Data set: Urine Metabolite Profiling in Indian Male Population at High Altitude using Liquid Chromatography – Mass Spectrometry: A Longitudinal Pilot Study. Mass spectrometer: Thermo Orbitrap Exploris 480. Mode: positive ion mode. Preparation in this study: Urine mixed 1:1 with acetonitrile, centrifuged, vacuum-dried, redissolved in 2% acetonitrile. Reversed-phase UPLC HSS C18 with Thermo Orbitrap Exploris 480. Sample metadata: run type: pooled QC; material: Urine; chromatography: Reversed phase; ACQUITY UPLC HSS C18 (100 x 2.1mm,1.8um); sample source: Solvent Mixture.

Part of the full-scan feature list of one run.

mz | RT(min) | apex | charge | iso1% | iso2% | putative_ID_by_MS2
480.2812 | 7.45 | 4.9e7 | 1 | 24 | 4 | C22H42NO10+
573.3390 | 7.45 | 3.5e7 | 1 | 28 | - |
376.2126 | 7.45 | 2.3e7 | 1 | 22 | - |
257.2268 | 7.45 | 2.0e7 | 1 | 17 | - |
114.0663 | 7.46 | 8.1e7 | - | - | - | C4H8N3O+
413.2179 | 7.46 | 3.5e7 | 1 | 22 | - |
237.1489 | 7.46 | 2.7e7 | 1 | 13 | - | C14H21O3+
426.2132 | 7.46 | 2.5e7 | 1 | 24 | - |
476.2323 | 7.46 | 2.3e7 | - | - | - |
553.2951 | 7.48 | 6.4e7 | 1 | 28 | - |
224.1285 | 7.48 | 3.5e7 | 1 | 11 | - | C12H18NO3+
444.2237 | 7.50 | 4.3e7 | 1 | 22 | - |
328.2487 | 7.51 | 1.6e8 | 1 | 20 | 2 |
340.2488 | 7.51 | 6.4e7 | 1 | 19 | - | CAR 12:2, C19H33NO4 [M+H]+
442.2080 | 7.51 | 3.6e7 | 1 | 20 | - |
227.1182 | 7.53 | 3.0e7 | - | - | - |
484.2913 | 7.55 | 4.8e7 | 1 | 27 | - |
462.1976 | 7.56 | 1.5e8 | 1 | 21 | 4 | C20H32NO11+
209.1175 | 7.56 | 7.5e7 | 1 | 11 | - | C12H17O3+
302.2330 | 7.56 | 6.9e7 | 1 | 17 | - |
251.1281 | 7.56 | 6.5e7 | 1 | 13 | - | C14H19O4+
411.2021 | 7.56 | 6.0e7 | 1 | 26 | - |
269.1387 | 7.56 | 5.3e7 | 1 | 13 | - | C14H21O5+
445.1712 | 7.56 | 3.8e7 | 1 | 24 | - | C20H29O11+
505.2037 | 7.56 | 2.5e7 | 1 | 22 | - |
446.2393 | 7.58 | 2.4e7 | 1 | 24 | - |
299.1969 | 7.58 | 2.1e7 | - | - | - |
300.1997 | 7.60 | 3.1e7 | 1 | 16 | - |
384.2751 | 7.61 | 4.3e7 | 1 | 20 | - |
330.2644 | 7.63 | 3.1e7 | 1 | 19 | - | CAR 11:0, C18H35NO4 [M+H]+
555.3101 | 7.65 | 2.1e8 | 1 | 31 | - |
413.2177 | 7.65 | 3.7e7 | 1 | 25 | - |
313.2126 | 7.66 | 2.7e7 | 1 | 18 | - |
411.2020 | 7.68 | 8.0e7 | 1 | 23 | - |
274.2744 | 7.69 | 2.7e8 | 1 | 17 | - | C16H36NO2+
214.0978 | 7.69 | 2.7e7 | 1 | 11 | - | C12H12N3O+
114.0663 | 7.71 | 8.5e7 | - | - | - |
508.3124 | 7.71 | 6.2e7 | 1 | 25 | 5 | C24H46NO10+
448.3065 | 7.71 | 6.1e7 | 1 | 27 | - | C26H42NO5+
203.1797 | 7.71 | 3.4e7 | 1 | 14 | - | C15H23+
432.2600 | 7.71 | 2.5e7 | 1 | 20 | - | C21H38NO8+
342.2644 | 7.73 | 4.7e7 | 1 | 19 | - | CAR 12:1, C19H35NO4 [M+H]+
102.1278 | 7.76 | 2.4e7 | - | - | - |
288.2900 | 7.81 | 3.4e8 | 1 | 18 | 1 |
302.2693 | 7.81 | 1.8e8 | 1 | 19 | - | C17H36NO3+
258.2432 | 7.82 | 4.1e7 | 1 | 16 | - | C15H32NO2+
102.1278 | 7.84 | 2.7e7 | - | - | - |
244.2639 | 7.89 | 2.2e7 | 1 | 16 | - | C15H34NO+
330.2640 | 7.94 | 6.4e8 | 1 | 19 | 2 | C18H36NO4+
346.2593 | 7.95 | 5.3e7 | 1 | 20 | - | C18H36NO5+
114.0663 | 7.97 | 9.2e7 | - | - | - |
102.1278 | 7.97 | 3.3e7 | - | - | - |
374.2906 | 7.99 | 1.2e8 | 1 | 20 | 2 | C20H40NO5+
114.0663 | 8.00 | 8.5e7 | - | - | - |
380.1895 | 8.00 | 6.3e7 | 1 | 22 | 4 | C20H30NO4S+
217.1590 | 8.00 | 4.7e7 | 1 | 16 | - |
402.1716 | 8.00 | 3.3e7 | 1 | 20 | - | C20H29NNaO4S+
302.3056 | 8.05 | 1.9e8 | 1 | 19 | 2 | C18H40NO2+
102.1278 | 8.05 | 3.4e7 | - | - | - |
346.3321 | 8.05 | 2.2e7 | 1 | 21 | - |
393.2867 | 8.10 | 3.1e7 | 1 | 20 | - | C21H37N4O3+
330.3006 | 8.15 | 1.2e8 | 1 | 21 | - | C19H40NO3+
316.3214 | 8.21 | 4.8e7 | 1 | 19 | - | C19H42NO2+
102.1278 | 8.23 | 4.5e7 | 1 | 7 | - |
272.2952 | 8.23 | 2.6e7 | 1 | 16 | - |
528.2711 | 8.25 | 3.3e7 | 1 | 30 | 7 |
460.2701 | 8.25 | 3.3e7 | 1 | 27 | 4 | C26H38NO6+
415.2122 | 8.26 | 2.6e7 | 1 | 27 | 4 |
358.2956 | 8.28 | 1.1e8 | 1 | 22 | 2 | C20H40NO4+
114.0663 | 8.31 | 9.4e7 | - | - | - |
330.3370 | 8.38 | 1.2e8 | 1 | 22 | 2 | C20H44NO2+
102.1279 | 8.41 | 4.6e7 | - | - | - |
102.1278 | 8.46 | 4.2e7 | 1 | 8 | - |
114.0663 | 8.49 | 1.0e8 | - | - | - |
102.1278 | 8.54 | 4.5e7 | - | - | - |
102.1279 | 8.62 | 4.1e7 | - | - | - |
114.0663 | 8.66 | 1.0e8 | - | - | - |
270.3160 | 8.74 | 4.0e7 | 1 | 18 | - | C18H40N+
114.0663 | 8.75 | 1.0e8 | - | - | - |
102.1278 | 8.80 | 4.5e7 | 1 | 7 | - |
114.0663 | 8.95 | 1.1e8 | - | - | - |
102.1279 | 8.98 | 4.0e7 | - | - | - |
114.0662 | 9.13 | 1.1e8 | 1 | 0 | - |
114.0662 | 9.21 | 1.2e8 | - | - | - |
760.5847 | 9.22 | 7.9e7 | 1 | 45 | - | PC 34:1, C42H82NO8P [M+H]+
598.3487 | 9.42 | 1.1e8 | 1 | 36 | 7 |
530.3480 | 9.42 | 7.5e7 | 1 | 33 | 6 | C31H48NO6+
502.3169 | 9.42 | 6.2e7 | 1 | 32 | 6 | C29H44NO6+
485.2904 | 9.42 | 5.1e7 | 1 | 29 | 5 | C29H41O6+
114.0663 | 9.44 | 1.2e8 | 1 | 0 | - |
102.1278 | 9.44 | 5.1e7 | 1 | 7 | - |
114.0663 | 9.50 | 1.2e8 | - | - | - |
102.1278 | 9.57 | 5.2e7 | 1 | 7 | - |
114.0662 | 9.63 | 1.3e8 | - | - | - |
526.5194 | 9.68 | 7.7e8 | 1 | 36 | 6 |
114.0662 | 9.68 | 1.1e8 | - | - | - |
114.0663 | 9.75 | 1.3e8 | - | - | - |
114.0663 | 9.78 | 1.4e8 | - | - | - |
102.1278 | 9.82 | 5.3e7 | - | - | - |
114.0663 | 9.88 | 1.6e8 | 1 | 0 | - |
